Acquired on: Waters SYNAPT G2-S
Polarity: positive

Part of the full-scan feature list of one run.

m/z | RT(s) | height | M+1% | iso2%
196.056 | 353 | 4.6e2 | 24 | -
461.259 | 354 | 5.9e2 | - | -
264.158 | 355 | 8.6e2 | - | -
198.123 | 355 | 7.9e2 | - | -
310.175 | 355 | 7.6e2 | - | -
169.035 | 355 | 5.2e2 | - | -
447.090 | 357 | 1.5e3 | - | -
244.128 | 357 | 1.1e3 | - | -
319.131 | 357 | 1.0e3 | - | -
335.109 | 357 | 8.6e2 | - | -
271.059 | 357 | 6.6e2 | - | -
281.100 | 358 | 9.7e2 | - | -
207.112 | 358 | 9.1e2 | - | -
168.065 | 358 | 8.6e2 | - | -
109.076 | 358 | 6.7e2 | - | -
266.150 | 358 | 6.3e2 | - | -
152.070 | 358 | 5.7e2 | - | -
319.136 | 358 | 5.2e2 | - | -
319.125 | 359 | 7.9e2 | - | -
266.149 | 360 | 7.8e2 | - | -
335.098 | 360 | 6.8e2 | - | -
120.065 | 360 | 5.7e2 | - | -
211.115 | 360 | 4.8e2 | - | -
288.202 | 360 | 4.0e2 | - | -
383.078 | 361 | 1.6e3 | - | -
322.142 | 361 | 5.1e2 | - | -
126.021 | 361 | 4.9e2 | - | -
203.052 | 361 | 4.6e2 | - | -
143.081 | 361 | 4.5e2 | - | -
382.108 | 362 | 8.6e2 | - | -
243.144 | 362 | 6.5e2 | - | -
304.102 | 362 | 5.5e2 | - | -
238.143 | 362 | 5.3e2 | - | -
192.123 | 362 | 4.9e2 | - | -
156.066 | 362 | 4.6e2 | - | -
156.101 | 363 | 1.3e3 | 15 | -
128.070 | 363 | 1.1e3 | - | -
109.028 | 363 | 5.2e2 | - | -
223.108 | 363 | 5.1e2 | - | -
247.140 | 363 | 4.6e2 | - | -
247.166 | 363 | 4.5e2 | - | -
118.061 | 364 | 2.0e3 | - | -
173.092 | 364 | 1.5e3 | - | -
283.139 | 364 | 1.0e3 | - | -
159.076 | 364 | 6.4e2 | - | -
242.151 | 364 | 6.4e2 | - | -
167.070 | 364 | 6.1e2 | - | -
125.090 | 364 | 4.9e2 | - | -
367.108 | 365 | 9.8e2 | - | -
273.180 | 365 | 8.5e2 | 21 | -
144.113 | 365 | 7.7e2 | - | -
221.128 | 365 | 7.2e2 | - | -
259.080 | 365 | 6.6e2 | - | -
340.185 | 365 | 4.5e2 | - | -
204.032 | 366 | 6.4e2 | - | -
171.096 | 366 | 5.5e2 | - | -
157.098 | 366 | 5.4e2 | - | -
112.075 | 366 | 5.0e2 | - | -
128.082 | 367 | 1.9e3 | - | -
180.102 | 367 | 1.4e3 | - | -
295.162 | 367 | 6.0e2 | - | -
297.455 | 367 | 4.1e2 | - | -
335.072 | 368 | 1.3e3 | - | -
432.085 | 368 | 8.5e2 | - | -
362.099 | 368 | 5.8e2 | - | -
111.055 | 368 | 5.7e2 | - | -
332.132 | 368 | 4.6e2 | - | -
191.047 | 368 | 4.6e2 | - | -
194.117 | 369 | 2.3e3 | 14 | -
344.206 | 369 | 2.1e3 | 18 | -
104.070 | 369 | 1.4e3 | - | -
164.070 | 369 | 1.4e3 | - | -
211.143 | 369 | 7.8e2 | - | -
307.078 | 369 | 5.7e2 | - | -
259.076 | 369 | 4.7e2 | - | -
257.080 | 369 | 4.3e2 | - | -
297.497 | 369 | 4.2e2 | - | -
297.777 | 369 | 4.2e2 | - | -
592.294 | 370 | 2.2e3 | 33 | -
279.133 | 370 | 1.9e3 | 19 | -
126.055 | 370 | 1.1e3 | - | -
448.059 | 370 | 9.9e2 | - | -
332.134 | 370 | 8.2e2 | - | -
175.108 | 370 | 6.8e2 | - | -
245.113 | 370 | 5.5e2 | - | -
297.755 | 370 | 4.6e2 | - | -
180.086 | 371 | 6.8e2 | - | -
273.107 | 371 | 6.1e2 | - | -
141.065 | 371 | 6.1e2 | - | -
343.123 | 371 | 4.7e2 | - | -
247.164 | 371 | 4.6e2 | - | -
297.117 | 371 | 4.5e2 | - | -
707.216 | 371 | 4.4e2 | - | -
163.060 | 373 | 2.3e3 | - | -
367.149 | 373 | 1.7e3 | - | -
325.111 | 373 | 1.4e3 | - | -
346.221 | 373 | 1.1e3 | 24 | -
228.068 | 373 | 6.3e2 | - | -
315.165 | 373 | 5.2e2 | - | -
311.073 | 373 | 4.1e2 | - | -
360.149 | 374 | 1.0e3 | - | -
289.091 | 374 | 8.1e2 | - | -
310.175 | 374 | 5.5e2 | - | -
196.097 | 374 | 5.3e2 | - | -
702.264 | 374 | 4.9e2 | - | -
298.092 | 375 | 1.4e3 | 21 | -
252.053 | 375 | 1.3e3 | - | -
735.924 | 375 | 1.1e3 | 69 | -
286.175 | 375 | 8.7e2 | - | -
316.211 | 375 | 5.8e2 | - | -
122.059 | 375 | 4.7e2 | - | -
526.174 | 376 | 1.2e3 | - | -
130.098 | 376 | 1.1e3 | - | -
368.155 | 376 | 4.0e2 | - | -
142.086 | 378 | 9.6e2 | - | -
735.930 | 378 | 9.1e2 | - | -
177.102 | 378 | 5.3e2 | - | -
235.107 | 378 | 5.2e2 | - | -
317.078 | 378 | 4.0e2 | - | -
279.092 | 378 | 4.0e2 | - | -
216.123 | 379 | 1.5e3 | - | -
338.086 | 379 | 1.1e3 | - | -
247.164 | 379 | 9.3e2 | 27 | -
243.144 | 379 | 5.3e2 | - | -
295.164 | 380 | 1.5e3 | - | -
289.175 | 380 | 9.4e2 | 18 | -
258.096 | 380 | 7.2e2 | - | -
176.091 | 380 | 6.3e2 | - | -
243.064 | 380 | 5.5e2 | - | -
219.047 | 380 | 4.9e2 | - | -
296.162 | 380 | 4.8e2 | - | -
257.160 | 380 | 4.0e2 | - | -
212.092 | 381 | 9.3e2 | - | -
296.131 | 381 | 7.0e2 | - | -
172.060 | 381 | 4.4e2 | - | -
254.099 | 381 | 4.2e2 | - | -
251.138 | 382 | 1.4e3 | - | -
191.048 | 382 | 6.4e2 | - | -
362.101 | 382 | 5.8e2 | - | -
175.119 | 382 | 5.0e2 | - | -
323.158 | 382 | 4.9e2 | - | -
259.075 | 382 | 4.8e2 | - | -
448.059 | 383 | 1.9e3 | 18 | -
335.071 | 383 | 1.9e3 | - | -
432.086 | 383 | 1.5e3 | - | -
410.104 | 383 | 1.4e3 | - | -
307.078 | 383 | 1.3e3 | - | -
231.145 | 383 | 6.5e2 | - | -
536.089 | 383 | 5.2e2 | - | -
351.101 | 383 | 4.4e2 | - | -
179.048 | 383 | 4.4e2 | - | -
313.139 | 384 | 2.3e3 | 19 | -
311.159 | 384 | 9.0e2 | - | -
222.160 | 384 | 4.1e2 | - | -
154.049 | 385 | 9.9e2 | - | -
201.123 | 385 | 9.6e2 | - | -
224.127 | 385 | 8.3e2 | - | -
120.080 | 385 | 5.7e2 | - | -
100.075 | 385 | 5.1e2 | - | -
182.092 | 385 | 4.9e2 | - | -
378.111 | 385 | 4.0e2 | - | -
200.103 | 386 | 1.8e3 | - | -
158.081 | 386 | 1.6e3 | 8 | -
115.086 | 386 | 4.3e2 | - | -
166.086 | 387 | 1.7e3 | - | -
157.097 | 387 | 1.1e3 | - | -
283.128 | 387 | 7.2e2 | - | -
341.170 | 387 | 7.1e2 | - | -
158.092 | 387 | 4.5e2 | - | -
171.065 | 389 | 2.3e3 | - | -
347.096 | 389 | 1.4e3 | - | -
547.105 | 389 | 1.3e3 | - | -
491.099 | 389 | 1.2e3 | - | -
213.123 | 389 | 9.3e2 | - | -
169.060 | 389 | 8.4e2 | - | -
319.095 | 389 | 7.4e2 | - | -
178.950 | 389 | 6.1e2 | - | -
342.189 | 389 | 6.1e2 | - | -
311.076 | 389 | 5.2e2 | - | -
124.024 | 389 | 4.7e2 | - | -
102.054 | 389 | 4.2e2 | - | -
526.175 | 390 | 2.2e3 | 24 | -
547.102 | 390 | 9.3e2 | - | -
333.114 | 390 | 8.3e2 | - | -
531.131 | 390 | 7.0e2 | - | -
149.026 | 391 | 1.8e3 | - | -
166.053 | 391 | 1.3e3 | - | -
379.120 | 391 | 1.1e3 | - | -
132.011 | 391 | 5.4e2 | - | -
276.154 | 391 | 5.3e2 | - | -
128.107 | 391 | 4.9e2 | - | -
191.102 | 392 | 8.2e2 | - | -
281.112 | 392 | 7.6e2 | 25 | -
227.091 | 392 | 6.8e2 | - | -
535.087 | 393 | 2.1e3 | 22 | 14
275.069 | 393 | 2.1e3 | - | -
422.100 | 393 | 1.8e3 | 19 | -
519.113 | 393 | 1.6e3 | 18 | -
475.125 | 393 | 1.2e3 | - | -
491.097 | 393 | 1.1e3 | - | -
444.171 | 393 | 1.0e3 | 30 | -
230.114 | 393 | 7.9e2 | - | -
341.046 | 393 | 4.4e2 | - | -
174.076 | 394 | 7.9e2 | - | -
291.144 | 394 | 6.3e2 | - | -
247.074 | 394 | 5.8e2 | - | -
326.183 | 394 | 5.7e2 | - | -
343.159 | 394 | 4.7e2 | - | -
246.108 | 394 | 4.0e2 | - | -
244.129 | 395 | 1.9e3 | - | -
182.081 | 395 | 8.5e2 | - | -
132.102 | 395 | 5.7e2 | - | -
238.071 | 395 | 4.0e2 | - | -
296.065 | 396 | 1.4e3 | - | -
254.069 | 396 | 7.0e2 | - | -
240.268 | 396 | 5.5e2 | - | -
289.139 | 396 | 5.1e2 | - | -
282.150 | 397 | 1.3e3 | - | -
498.134 | 397 | 4.9e2 | - | -
162.055 | 397 | 4.5e2 | - | -
189.032 | 398 | 1.4e3 | - | -
326.172 | 398 | 1.1e3 | - | -
147.076 | 398 | 7.9e2 | - | -
395.094 | 398 | 5.5e2 | - | -
221.018 | 398 | 4.8e2 | - | -
218.101 | 398 | 4.1e2 | - | -
237.123 | 398 | 4.0e2 | - | -
130.086 | 399 | 2.1e3 | - | -
116.070 | 399 | 1.2e3 | - | -
170.081 | 399 | 7.7e2 | - | -
175.082 | 399 | 6.4e2 | - | -
180.102 | 399 | 5.5e2 | - | -
338.170 | 399 | 5.3e2 | - | -
187.107 | 400 | 2.1e3 | 7 | -
302.182 | 400 | 1.2e3 | - | -
332.095 | 400 | 9.1e2 | - | -
330.190 | 400 | 7.0e2 | 28 | -
138.022 | 400 | 6.0e2 | - | -
242.086 | 400 | 5.0e2 | - | -
138.055 | 400 | 4.8e2 | - | -
348.068 | 400 | 4.5e2 | - | -
253.150 | 401 | 8.2e2 | - | -
141.102 | 401 | 7.9e2 | - | -
147.043 | 401 | 5.7e2 | - | -
114.066 | 401 | 4.7e2 | - | -
323.181 | 401 | 4.2e2 | - | -
256.081 | 402 | 1.0e3 | - | -
253.154 | 402 | 5.3e2 | - | -
127.086 | 402 | 5.2e2 | - | -
707.224 | 402 | 4.5e2 | - | -
407.183 | 403 | 2.1e3 | 23 | 13
128.070 | 403 | 1.0e3 | - | -
332.205 | 403 | 8.0e2 | - | -
175.144 | 403 | 7.6e2 | - | -
173.092 | 405 | 1.6e3 | 20 | -
360.149 | 405 | 1.6e3 | 20 | -
247.129 | 405 | 1.1e3 | - | -
230.121 | 405 | 8.9e2 | - | -
133.060 | 405 | 7.6e2 | - | -
209.080 | 405 | 4.7e2 | - | -
738.366 | 405 | 4.6e2 | - | -
243.135 | 405 | 4.2e2 | - | -
197.128 | 405 | 4.1e2 | - | -
126.055 | 406 | 2.3e3 | - | -
168.065 | 406 | 1.9e3 | - | -
127.039 | 406 | 1.7e3 | - | -
227.091 | 406 | 8.8e2 | - | -
167.070 | 406 | 6.0e2 | - | -
438.159 | 406 | 4.9e2 | - | -
177.054 | 406 | 4.4e2 | - | -
302.086 | 407 | 2.0e3 | - | -
326.170 | 407 | 1.5e3 | 18 | -
110.071 | 407 | 8.3e2 | - | -
254.068 | 407 | 6.6e2 | 28 | -
758.219 | 407 | 5.4e2 | - | -
153.066 | 407 | 5.3e2 | - | -
318.163 | 407 | 4.3e2 | - | -
260.164 | 407 | 4.2e2 | - | -
342.138 | 408 | 1.3e3 | - | -
610.317 | 408 | 1.1e3 | - | -
210.075 | 408 | 1.1e3 | - | -
393.167 | 408 | 1.0e3 | - | -
126.103 | 408 | 9.5e2 | - | -
236.059 | 408 | 6.4e2 | - | -
244.118 | 408 | 6.2e2 | - | -
212.091 | 408 | 5.1e2 | - | -
279.094 | 408 | 4.6e2 | - | -
287.159 | 408 | 4.0e2 | - | -
296.160 | 409 | 1.5e3 | 13 | -
109.076 | 409 | 1.4e3 | - | -
280.091 | 409 | 1.0e3 | - | -
324.127 | 409 | 6.9e2 | - | -
140.107 | 409 | 5.6e2 | - | -
156.077 | 409 | 5.2e2 | - | -
276.144 | 409 | 4.5e2 | - | -
184.073 | 410 | 1.9e3 | - | -
233.149 | 410 | 1.5e3 | - | -
254.102 | 410 | 1.4e3 | 17 | -
279.133 | 410 | 8.8e2 | - | -
162.076 | 410 | 6.3e2 | - | -
377.144 | 410 | 5.4e2 | - | -
346.123 | 410 | 5.3e2 | - | -
124.999 | 410 | 4.2e2 | - | -
317.160 | 411 | 2.1e3 | - | -
326.117 | 411 | 9.8e2 | - | -
190.126 | 411 | 6.9e2 | - | -
442.096 | 411 | 6.7e2 | - | -
289.090 | 411 | 6.4e2 | - | -
302.158 | 411 | 6.1e2 | - | -
345.174 | 411 | 5.7e2 | - | -
179.034 | 411 | 4.6e2 | - | -
356.172 | 411 | 4.2e2 | - | -
383.079 | 412 | 6.7e2 | - | -
524.235 | 412 | 6.3e2 | - | -
196.060 | 412 | 6.0e2 | - | -
367.110 | 412 | 4.3e2 | - | -
286.150 | 412 | 4.3e2 | - | -
627.313 | 412 | 4.1e2 | - | -
164.063 | 412 | 4.0e2 | - | -
292.102 | 413 | 1.4e3 | - | -
167.034 | 413 | 8.0e2 | - | -
197.080 | 413 | 7.0e2 | - | -
331.160 | 413 | 6.7e2 | - | -
121.028 | 413 | 6.2e2 | - | -
408.148 | 413 | 5.9e2 | - | -
131.089 | 413 | 5.8e2 | - | -
197.044 | 413 | 5.3e2 | - | -
179.070 | 413 | 4.7e2 | - | -
137.060 | 413 | 4.6e2 | - | -
267.679 | 413 | 4.1e2 | - | -
267.698 | 414 | 6.4e2 | - | -
267.587 | 414 | 6.1e2 | - | -
147.113 | 414 | 5.4e2 | - | -
110.096 | 414 | 5.0e2 | - | -
267.689 | 414 | 4.8e2 | - | -
208.027 | 414 | 4.2e2 | - | -
221.128 | 414 | 4.2e2 | - | -
267.640 | 415 | 1.0e3 | - | -
267.528 | 415 | 5.5e2 | - | -
180.101 | 416 | 9.6e2 | - | -
267.563 | 416 | 6.4e2 | - | -
314.160 | 416 | 5.6e2 | - | -
267.671 | 416 | 4.7e2 | - | -
644.182 | 416 | 4.3e2 | - | -
459.195 | 416 | 4.1e2 | - | -
679.384 | 418 | 2.3e3 | 86 | -
168.065 | 418 | 1.9e3 | 11 | -
239.138 | 418 | 7.1e2 | - | -
438.196 | 418 | 6.2e2 | - | -
330.189 | 418 | 6.2e2 | - | -
267.707 | 418 | 5.7e2 | - | -
256.117 | 418 | 5.7e2 | - | -
128.107 | 418 | 5.5e2 | - | -
177.102 | 418 | 5.4e2 | - | -
810.424 | 418 | 5.1e2 | - | -
267.457 | 418 | 4.9e2 | - | -
644.234 | 418 | 4.2e2 | - | -
259.095 | 418 | 4.2e2 | - | -
134.096 | 418 | 4.0e2 | - | -
262.104 | 419 | 6.3e2 | - | -
272.042 | 419 | 5.6e2 | - | -
226.123 | 419 | 5.4e2 | - | -
324.104 | 419 | 5.4e2 | - | -
234.097 | 419 | 4.9e2 | - | -
265.085 | 419 | 4.3e2 | - | -
156.102 | 420 | 1.4e3 | - | -
738.374 | 420 | 9.0e2 | 34 | -
377.144 | 420 | 8.9e2 | - | -
267.625 | 420 | 5.4e2 | - | -
357.211 | 420 | 5.4e2 | - | -
267.568 | 420 | 4.6e2 | - | -
275.160 | 420 | 4.0e2 | - | -
707.218 | 421 | 1.7e3 | 25 | -
393.167 | 421 | 1.1e3 | - | -
348.174 | 421 | 4.2e2 | - | -
343.122 | 422 | 1.6e3 | 28 | -
442.097 | 422 | 1.1e3 | - | -
685.237 | 422 | 9.7e2 | 26 | -
256.092 | 422 | 4.4e2 | - | -
723.191 | 422 | 4.4e2 | - | -
192.032 | 422 | 4.2e2 | - | -
684.205 | 423 | 6.7e2 | - | -
314.122 | 423 | 5.3e2 | - | -
208.026 | 424 | 6.2e2 | - | -
267.388 | 424 | 5.3e2 | - | -
267.503 | 424 | 4.7e2 | - | -
533.257 | 425 | 1.7e3 | 34 | -
154.086 | 425 | 1.4e3 | - | -
179.118 | 425 | 1.0e3 | 20 | -
812.437 | 425 | 8.6e2 | 60 | -
267.553 | 425 | 6.8e2 | - | -
208.027 | 425 | 6.8e2 | - | -
190.017 | 425 | 6.6e2 | - | -
267.702 | 425 | 6.3e2 | - | -
289.115 | 425 | 5.2e2 | - | -
305.092 | 425 | 5.1e2 | - | -
267.693 | 425 | 4.8e2 | - | -
249.123 | 426 | 2.2e3 | - | -
267.714 | 426 | 8.9e2 | - | -
267.633 | 426 | 8.4e2 | - | -
